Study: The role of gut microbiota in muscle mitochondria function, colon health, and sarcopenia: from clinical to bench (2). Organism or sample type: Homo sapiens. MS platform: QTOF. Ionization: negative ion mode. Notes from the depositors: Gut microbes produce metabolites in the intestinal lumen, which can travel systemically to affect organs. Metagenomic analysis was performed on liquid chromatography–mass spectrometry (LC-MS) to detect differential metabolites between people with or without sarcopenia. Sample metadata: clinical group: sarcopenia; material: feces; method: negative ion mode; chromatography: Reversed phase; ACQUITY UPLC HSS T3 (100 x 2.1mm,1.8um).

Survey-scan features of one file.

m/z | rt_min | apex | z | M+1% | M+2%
255.899 | 2.03 | 6.3e2 | - | - | -
257.897 | 2.03 | 5.5e2 | - | - | -
227.904 | 2.03 | 3.6e2 | - | - | -
291.876 | 2.04 | 5.6e2 | - | - | -
378.943 | 2.05 | 7.6e2 | - | - | -
271.092 | 2.05 | 3.8e2 | - | - | -
285.108 | 2.06 | 1.3e3 | - | - | -
146.083 | 2.06 | 1.1e3 | - | - | -
306.991 | 2.06 | 1.1e3 | - | - | -
342.968 | 2.06 | 9.4e2 | - | - | -
380.941 | 2.06 | 7.1e2 | - | - | -
344.965 | 2.06 | 7.1e2 | - | - | -
281.098 | 2.06 | 5.9e2 | - | - | -
88.041 | 2.06 | 5.8e2 | - | - | -
303.080 | 2.06 | 4.0e2 | - | - | -
254.079 | 2.06 | 3.5e2 | - | - | -
348.104 | 2.06 | 3.3e2 | - | - | -
271.015 | 2.07 | 4.4e2 | - | - | -
197.903 | 2.07 | 4.1e2 | - | - | -
214.880 | 2.07 | 4.0e2 | - | - | -
139.873 | 2.07 | 3.1e2 | - | - | -
167.882 | 2.07 | 2.4e2 | - | - | -
166.865 | 2.09 | 3.4e2 | - | - | -
193.816 | 2.09 | 2.8e2 | - | - | -
122.894 | 2.11 | 1.1e3 | - | - | -
228.124 | 2.11 | 5.1e2 | - | - | -
124.891 | 2.11 | 4.6e2 | - | - | -
116.929 | 2.11 | 3.6e2 | - | - | -
583.145 | 2.12 | 3.5e2 | - | - | -
97.960 | 2.12 | 3.4e2 | - | - | -
168.887 | 2.12 | 9.5e2 | - | - | -
981.016 | 2.12 | 3.4e2 | - | - | -
116.072 | 2.13 | 6.0e2 | - | - | -
239.056 | 2.13 | 3.5e2 | - | - | -
181.839 | 2.13 | 3.5e2 | - | - | -
203.056 | 2.14 | 8.7e2 | - | - | -
269.066 | 2.14 | 3.9e2 | - | - | -
135.046 | 2.14 | 3.6e2 | - | - | -
210.900 | 2.16 | 4.2e2 | - | - | -
166.866 | 2.16 | 3.0e2 | - | - | -
117.055 | 2.17 | 5.9e2 | - | - | -
211.084 | 2.17 | 6.4e2 | - | - | -
236.056 | 2.17 | 6.4e2 | - | - | -
139.873 | 2.19 | 2.5e2 | - | - | -
189.041 | 2.24 | 5.3e2 | - | - | -
233.103 | 2.25 | 5.2e2 | - | - | -
187.061 | 2.25 | 4.0e2 | - | - | -
157.014 | 2.25 | 3.6e2 | - | - | -
220.846 | 2.26 | 3.0e2 | - | - | -
113.025 | 2.26 | 2.3e2 | - | - | -
159.032 | 2.27 | 6.5e2 | - | - | -
176.037 | 2.27 | 3.6e2 | - | - | -
135.046 | 2.27 | 3.3e2 | - | - | -
117.035 | 2.27 | 5.2e2 | - | - | -
132.046 | 2.27 | 3.0e2 | - | - | -
251.030 | 2.28 | 5.9e2 | - | - | -
210.041 | 2.29 | 2.9e2 | - | - | -
94.030 | 2.30 | 4.5e2 | - | - | -
195.932 | 2.30 | 3.5e2 | - | - | -
545.127 | 2.30 | 3.4e2 | - | - | -
195.769 | 2.30 | 3.2e2 | - | - | -
124.041 | 2.31 | 6.8e2 | - | - | -
99.009 | 2.31 | 5.5e2 | - | - | -
210.077 | 2.32 | 3.9e2 | - | - | -
280.030 | 2.32 | 4.8e2 | - | - | -
315.001 | 2.32 | 4.8e2 | - | - | -
293.019 | 2.32 | 4.4e2 | - | - | -
371.888 | 2.32 | 4.4e2 | - | - | -
124.051 | 2.32 | 4.2e2 | - | - | -
453.198 | 2.32 | 4.2e2 | - | - | -
110.036 | 2.32 | 3.7e2 | - | - | -
194.045 | 2.33 | 5.3e2 | - | - | -
271.082 | 2.35 | 8.5e2 | - | - | -
133.015 | 2.35 | 2.6e2 | - | - | -
109.030 | 2.36 | 7.6e2 | - | - | -
393.893 | 2.36 | 3.2e2 | - | - | -
327.876 | 2.36 | 6.1e2 | - | - | -
329.873 | 2.36 | 5.0e2 | - | - | -
168.030 | 2.36 | 4.5e2 | - | - | -
117.055 | 2.38 | 4.4e2 | - | - | -
585.161 | 2.39 | 3.5e2 | - | - | -
331.118 | 2.39 | 3.2e2 | - | - | -
251.097 | 2.39 | 3.1e2 | - | - | -
293.910 | 2.41 | 1.1e3 | - | - | -
305.892 | 2.41 | 1.1e3 | - | - | -
307.888 | 2.41 | 1.1e3 | - | - | -
81.035 | 2.41 | 8.7e2 | - | - | -
167.033 | 2.41 | 8.6e2 | - | - | -
271.913 | 2.41 | 7.2e2 | - | - | -
229.155 | 2.41 | 6.3e2 | - | - | -
251.020 | 2.41 | 4.6e2 | - | - | -
245.994 | 2.41 | 3.9e2 | - | - | -
281.950 | 2.41 | 3.4e2 | - | - | -
291.912 | 2.41 | 1.2e3 | - | - | -
213.075 | 2.41 | 6.9e2 | - | - | -
113.061 | 2.41 | 5.9e2 | - | - | -
216.048 | 2.41 | 5.7e2 | - | - | -
273.978 | 2.41 | 5.1e2 | - | - | -
304.025 | 2.41 | 5.0e2 | - | - | -
309.886 | 2.41 | 5.0e2 | - | - | -
316.061 | 2.41 | 4.5e2 | - | - | -
279.979 | 2.42 | 4.8e2 | - | - | -
289.060 | 2.42 | 4.0e2 | - | - | -
295.906 | 2.42 | 3.7e2 | - | - | -
220.845 | 2.43 | 2.6e2 | - | - | -
187.061 | 2.44 | 7.9e2 | - | - | -
225.077 | 2.44 | 3.9e2 | - | - | -
116.929 | 2.44 | 3.5e2 | - | - | -
269.067 | 2.46 | 7.4e2 | - | - | -
184.885 | 2.46 | 3.7e2 | - | - | -
214.879 | 2.46 | 3.4e2 | - | - | -
186.856 | 2.47 | 2.7e2 | - | - | -
187.861 | 2.48 | 7.8e2 | - | - | -
456.209 | 2.49 | 1.3e3 | - | - | -
181.050 | 2.49 | 5.7e2 | - | - | -
210.900 | 2.49 | 3.1e2 | - | - | -
179.057 | 2.50 | 6.9e2 | - | - | -
224.826 | 2.51 | 6.5e2 | - | - | -
222.077 | 2.51 | 5.8e2 | - | - | -
622.195 | 2.51 | 4.8e2 | - | - | -
269.150 | 2.51 | 4.6e2 | - | - | -
320.090 | 2.51 | 4.4e2 | - | - | -
184.881 | 2.51 | 3.4e2 | - | - | -
160.040 | 2.51 | 2.4e2 | - | - | -
172.098 | 2.52 | 5.6e2 | - | - | -
258.052 | 2.52 | 5.3e2 | - | - | -
203.092 | 2.52 | 5.1e2 | - | - | -
267.937 | 2.53 | 4.9e2 | - | - | -
227.056 | 2.53 | 4.2e2 | - | - | -
245.895 | 2.53 | 2.9e2 | - | - | -
188.036 | 2.54 | 9.2e2 | - | - | -
453.198 | 2.55 | 5.7e2 | - | - | -
190.054 | 2.55 | 4.7e2 | - | - | -
187.098 | 2.56 | 3.6e2 | - | - | -
255.097 | 2.56 | 3.5e2 | - | - | -
157.050 | 2.56 | 2.9e2 | - | - | -
180.831 | 2.56 | 2.5e2 | - | - | -
121.923 | 2.57 | 2.8e2 | - | - | -
443.125 | 2.58 | 4.9e2 | - | - | -
178.834 | 2.59 | 8.8e2 | - | - | -
166.866 | 2.59 | 3.7e2 | - | - | -
203.886 | 2.59 | 3.7e2 | - | - | -
387.017 | 2.60 | 4.0e2 | - | - | -
398.166 | 2.60 | 3.8e2 | - | - | -
193.816 | 2.60 | 3.7e2 | - | - | -
145.862 | 2.61 | 5.0e2 | - | - | -
195.069 | 2.61 | 4.7e2 | - | - | -
220.846 | 2.61 | 3.2e2 | - | - | -
170.884 | 2.61 | 5.5e2 | - | - | -
214.108 | 2.62 | 3.9e2 | - | - | -
243.171 | 2.62 | 2.7e2 | - | - | -
227.904 | 2.62 | 2.4e2 | - | - | -
189.858 | 2.63 | 5.1e2 | - | - | -
187.061 | 2.64 | 5.8e2 | - | - | -
284.114 | 2.64 | 4.8e2 | - | - | -
97.961 | 2.64 | 3.0e2 | - | - | -
207.088 | 2.65 | 5.8e2 | - | - | -
227.055 | 2.65 | 4.5e2 | - | - | -
59.015 | 2.65 | 4.1e2 | - | - | -
311.124 | 2.66 | 6.6e2 | - | - | -
197.903 | 2.66 | 4.1e2 | - | - | -
124.891 | 2.66 | 3.4e2 | - | - | -
393.893 | 2.67 | 3.6e2 | - | - | -
167.071 | 2.67 | 3.1e2 | - | - | -
227.102 | 2.68 | 4.7e2 | - | - | -
214.880 | 2.68 | 3.9e2 | - | - | -
319.925 | 2.69 | 7.9e2 | - | - | -
458.260 | 2.70 | 8.3e2 | - | - | -
317.928 | 2.70 | 7.6e2 | - | - | -
293.150 | 2.71 | 3.4e2 | - | - | -
145.051 | 2.72 | 1.0e3 | - | - | -
870.430 | 2.72 | 3.6e2 | - | - | -
260.057 | 2.73 | 4.5e2 | - | - | -
263.031 | 2.74 | 8.0e2 | - | - | -
298.002 | 2.74 | 4.1e2 | - | - | -
81.954 | 2.74 | 3.6e2 | - | - | -
413.088 | 2.74 | 3.5e2 | - | - | -
213.077 | 2.74 | 3.1e2 | - | - | -
201.889 | 2.75 | 5.7e2 | - | - | -
276.098 | 2.75 | 5.4e2 | - | - | -
236.013 | 2.75 | 4.7e2 | - | - | -
184.883 | 2.75 | 3.9e2 | - | - | -
379.098 | 2.75 | 3.9e2 | - | - | -
94.030 | 2.76 | 5.9e2 | - | - | -
203.092 | 2.76 | 5.5e2 | - | - | -
243.897 | 2.76 | 4.4e2 | - | - | -
196.062 | 2.76 | 4.0e2 | - | - | -
97.961 | 2.76 | 2.8e2 | - | - | -
243.171 | 2.77 | 6.8e2 | - | - | -
353.195 | 2.77 | 5.0e2 | - | - | -
259.155 | 2.77 | 4.7e2 | - | - | -
241.108 | 2.79 | 3.0e2 | - | - | -
230.103 | 2.80 | 5.7e2 | - | - | -
983.991 | 2.80 | 3.1e2 | - | - | -
365.135 | 2.81 | 5.4e2 | - | - | -
199.097 | 2.81 | 4.2e2 | - | - | -
194.046 | 2.81 | 4.1e2 | - | - | -
269.067 | 2.81 | 3.9e2 | - | - | -
316.187 | 2.82 | 5.4e2 | - | - | -
343.198 | 2.82 | 4.1e2 | - | - | -
514.891 | 2.82 | 2.9e2 | - | - | -
136.077 | 2.83 | 9.4e2 | - | - | -
165.020 | 2.83 | 6.1e2 | - | - | -
121.029 | 2.84 | 7.5e2 | - | - | -
224.058 | 2.84 | 5.9e2 | - | - | -
486.256 | 2.84 | 5.5e2 | - | - | -
239.056 | 2.84 | 5.1e2 | - | - | -
123.045 | 2.85 | 1.3e3 | - | - | -
160.809 | 2.85 | 3.1e2 | - | - | -
201.113 | 2.86 | 7.3e2 | - | - | -
245.093 | 2.86 | 6.3e2 | - | - | -
201.077 | 2.86 | 5.9e2 | - | - | -
210.900 | 2.86 | 3.4e2 | - | - | -
358.198 | 2.87 | 4.5e2 | - | - | -
286.176 | 2.87 | 4.4e2 | - | - | -
195.933 | 2.88 | 4.1e2 | - | - | -
135.045 | 2.88 | 3.3e2 | - | - | -
184.884 | 2.88 | 2.8e2 | - | - | -
361.092 | 2.89 | 5.9e2 | - | - | -
226.108 | 2.89 | 5.7e2 | - | - | -
671.335 | 2.90 | 3.6e2 | - | - | -
315.088 | 2.90 | 3.6e2 | - | - | -
217.854 | 2.92 | 3.2e2 | - | - | -
187.098 | 2.93 | 4.1e2 | - | - | -
215.084 | 2.94 | 7.5e2 | - | - | -
455.096 | 2.94 | 4.5e2 | - | - | -
813.407 | 2.94 | 3.7e2 | - | - | -
263.056 | 2.95 | 9.3e2 | - | - | -
359.076 | 2.95 | 6.5e2 | - | - | -
160.041 | 2.95 | 5.7e2 | - | - | -
170.082 | 2.95 | 3.0e2 | - | - | -
1036.994 | 2.95 | 2.5e2 | - | - | -
311.056 | 2.95 | 8.8e2 | - | - | -
162.056 | 2.95 | 8.5e2 | - | - | -
313.071 | 2.95 | 4.4e2 | - | - | -
955.969 | 2.95 | 3.1e2 | - | - | -
197.903 | 2.96 | 4.4e2 | - | - | -
363.941 | 2.97 | 3.4e2 | - | - | -
217.851 | 2.97 | 3.4e2 | - | - | -
237.077 | 2.97 | 2.7e2 | - | - | -
119.018 | 2.98 | 8.9e2 | - | - | -
201.077 | 2.98 | 8.5e2 | - | - | -
279.859 | 2.98 | 5.7e2 | - | - | -
281.856 | 2.98 | 4.8e2 | - | - | -
201.023 | 2.98 | 3.6e2 | - | - | -
243.171 | 3.00 | 6.1e2 | - | - | -
241.117 | 3.02 | 5.7e2 | - | - | -
389.153 | 3.02 | 4.2e2 | - | - | -
387.950 | 3.02 | 3.1e2 | - | - | -
137.025 | 3.03 | 1.1e3 | - | - | -
93.035 | 3.03 | 9.3e2 | - | - | -
303.031 | 3.03 | 7.9e2 | - | - | -
241.041 | 3.03 | 6.2e2 | - | - | -
261.089 | 3.03 | 6.2e2 | - | - | -
265.084 | 3.03 | 6.0e2 | - | - | -
268.060 | 3.04 | 1.1e3 | - | - | -
347.917 | 3.04 | 9.7e2 | - | - | -
285.134 | 3.04 | 5.8e2 | - | - | -
82.071 | 3.04 | 5.5e2 | - | - | -
403.935 | 3.04 | 3.6e2 | - | - | -
244.029 | 3.05 | 1.1e3 | - | - | -
323.901 | 3.06 | 7.4e2 | - | - | -
307.085 | 3.06 | 5.7e2 | - | - | -
243.124 | 3.06 | 3.5e2 | - | - | -
217.023 | 3.06 | 2.7e2 | - | - | -
564.265 | 3.07 | 9.4e2 | - | - | -
279.014 | 3.07 | 6.1e2 | - | - | -
294.980 | 3.07 | 6.0e2 | - | - | -
369.190 | 3.07 | 4.1e2 | - | - | -
185.108 | 3.07 | 3.9e2 | - | - | -
419.135 | 3.07 | 3.7e2 | - | - | -
599.235 | 3.07 | 3.1e2 | - | - | -
259.119 | 3.07 | 2.9e2 | - | - | -
95.051 | 3.08 | 8.3e2 | - | - | -
260.008 | 3.08 | 6.0e2 | - | - | -
245.032 | 3.08 | 3.7e2 | - | - | -
257.034 | 3.09 | 3.3e2 | - | - | -
209.046 | 3.10 | 4.0e2 | - | - | -
107.051 | 3.11 | 1.1e3 | - | - | -
311.881 | 3.11 | 9.7e2 | - | - | -
313.878 | 3.11 | 9.6e2 | - | - | -
97.960 | 3.11 | 2.9e2 | - | - | -
109.030 | 3.12 | 6.6e2 | - | - | -
158.082 | 3.12 | 3.2e2 | - | - | -
315.876 | 3.12 | 3.0e2 | - | - | -
259.154 | 3.13 | 3.5e2 | - | - | -
215.093 | 3.13 | 3.1e2 | - | - | -
223.844 | 3.14 | 6.2e2 | - | - | -
217.851 | 3.14 | 2.5e2 | - | - | -
232.975 | 3.15 | 3.1e2 | - | - | -
143.071 | 3.15 | 1.1e3 | - | - | -
165.020 | 3.15 | 4.8e2 | - | - | -
213.077 | 3.15 | 3.7e2 | - | - | -
411.106 | 3.16 | 7.5e2 | - | - | -
375.130 | 3.16 | 6.6e2 | - | - | -
564.265 | 3.16 | 5.7e2 | - | - | -
438.126 | 3.16 | 4.6e2 | - | - | -
119.948 | 3.16 | 3.7e2 | - | - | -
359.077 | 3.16 | 3.6e2 | - | - | -
255.088 | 3.17 | 5.9e2 | - | - | -
203.886 | 3.18 | 3.6e2 | - | - | -
197.766 | 3.18 | 3.5e2 | - | - | -
955.968 | 3.18 | 2.9e2 | - | - | -
311.115 | 3.19 | 4.9e2 | - | - | -
145.862 | 3.19 | 4.3e2 | - | - | -
184.883 | 3.19 | 3.9e2 | - | - | -
393.892 | 3.19 | 3.4e2 | - | - | -
363.940 | 3.19 | 3.0e2 | - | - | -
516.211 | 3.20 | 7.3e2 | - | - | -
220.062 | 3.20 | 4.3e2 | - | - | -
193.816 | 3.20 | 3.4e2 | - | - | -
291.988 | 3.20 | 3.1e2 | - | - | -
201.889 | 3.20 | 5.3e2 | - | - | -
331.119 | 3.21 | 6.9e2 | - | - | -
195.933 | 3.21 | 4.5e2 | - | - | -
367.095 | 3.21 | 3.5e2 | - | - | -
198.907 | 3.22 | 3.5e2 | - | - | -
499.253 | 3.23 | 3.4e2 | - | - | -
236.056 | 3.24 | 6.9e2 | - | - | -
231.069 | 3.25 | 1.1e3 | - | - | -
321.147 | 3.25 | 6.8e2 | - | - | -
361.093 | 3.25 | 4.1e2 | - | - | -
166.866 | 3.25 | 3.6e2 | - | - | -
149.025 | 3.27 | 4.5e2 | - | - | -
567.150 | 3.27 | 4.3e2 | - | - | -
203.093 | 3.28 | 3.6e2 | - | - | -
565.133 | 3.28 | 3.5e2 | - | - | -
291.988 | 3.28 | 2.6e2 | - | - | -
292.168 | 3.29 | 3.9e2 | - | - | -
137.061 | 3.30 | 7.8e2 | - | - | -
330.203 | 3.30 | 6.5e2 | - | - | -
135.045 | 3.30 | 5.5e2 | - | - | -
349.092 | 3.30 | 4.9e2 | - | - | -
371.229 | 3.30 | 3.2e2 | - | - | -
645.180 | 3.31 | 7.2e2 | - | - | -
243.897 | 3.31 | 4.7e2 | - | - | -
621.135 | 3.32 | 9.5e2 | - | - | -
648.155 | 3.32 | 7.6e2 | - | - | -
683.127 | 3.32 | 4.4e2 | - | - | -
623.134 | 3.32 | 3.9e2 | - | - | -
222.077 | 3.33 | 7.5e2 | - | - | -
300.191 | 3.33 | 3.2e2 | - | - | -
137.025 | 3.34 | 4.5e2 | - | - | -
307.085 | 3.35 | 1.2e3 | - | - | -
223.061 | 3.35 | 8.7e2 | - | - | -
165.020 | 3.35 | 6.9e2 | - | - | -
225.076 | 3.35 | 5.2e2 | - | - | -
384.934 | 3.35 | 3.6e2 | - | - | -
115.077 | 3.35 | 6.2e2 | - | - | -
385.144 | 3.35 | 5.5e2 | - | - | -
151.040 | 3.36 | 1.3e3 | - | - | -
152.036 | 3.36 | 1.1e3 | - | - | -
315.875 | 3.36 | 9.9e2 | - | - | -
106.043 | 3.36 | 9.0e2 | - | - | -
233.043 | 3.36 | 7.0e2 | - | - | -
236.018 | 3.36 | 5.4e2 | - | - | -
427.952 | 3.36 | 5.3e2 | - | - | -
357.214 | 3.36 | 4.8e2 | - | - | -
371.892 | 3.36 | 4.8e2 | - | - | -
270.988 | 3.36 | 4.7e2 | - | - | -
111.046 | 3.36 | 4.4e2 | - | - | -
337.923 | 3.36 | 3.9e2 | - | - | -
109.030 | 3.36 | 3.7e2 | - | - | -
215.093 | 3.36 | 3.6e2 | - | - | -
93.035 | 3.37 | 1.2e3 | - | - | -
335.925 | 3.37 | 5.3e2 | - | - | -
257.130 | 3.37 | 4.2e2 | - | - | -
208.999 | 3.37 | 4.0e2 | - | - | -
345.107 | 3.38 | 4.7e2 | - | - | -
277.156 | 3.38 | 4.3e2 | - | - | -
203.129 | 3.39 | 5.9e2 | - | - | -
221.046 | 3.39 | 4.7e2 | - | - | -
173.082 | 3.40 | 3.6e2 | - | - | -
119.948 | 3.40 | 2.9e2 | - | - | -
459.999 | 3.40 | 6.9e2 | - | - | -
458.001 | 3.40 | 6.2e2 | - | - | -
432.980 | 3.40 | 3.6e2 | - | - | -
239.059 | 3.42 | 8.0e2 | - | - | -
245.894 | 3.42 | 2.9e2 | - | - | -
275.103 | 3.43 | 6.3e2 | - | - | -
372.213 | 3.43 | 4.9e2 | - | - | -
291.988 | 3.43 | 3.1e2 | - | - | -
269.914 | 3.43 | 3.1e2 | - | - | -
131.071 | 3.44 | 6.1e2 | - | - | -
258.819 | 3.44 | 2.3e2 | - | - | -
217.850 | 3.44 | 3.0e2 | - | - | -
201.889 | 3.46 | 4.8e2 | - | - | -
209.085 | 3.46 | 4.5e2 | - | - | -
130.944 | 3.46 | 2.4e2 | - | - | -
257.139 | 3.47 | 5.0e2 | - | - | -
185.038 | 3.49 | 9.1e2 | - | - | -
561.311 | 3.51 | 4.2e2 | - | - | -
393.892 | 3.51 | 3.5e2 | - | - | -
217.852 | 3.51 | 3.1e2 | - | - | -
352.888 | 3.52 | 6.1e2 | - | - | -
131.038 | 3.53 | 1.2e3 | - | - | -
350.891 | 3.53 | 8.4e2 | - | - | -
128.051 | 3.53 | 6.4e2 | - | - | -
265.106 | 3.53 | 6.1e2 | - | - | -
172.040 | 3.53 | 5.3e2 | - | - | -
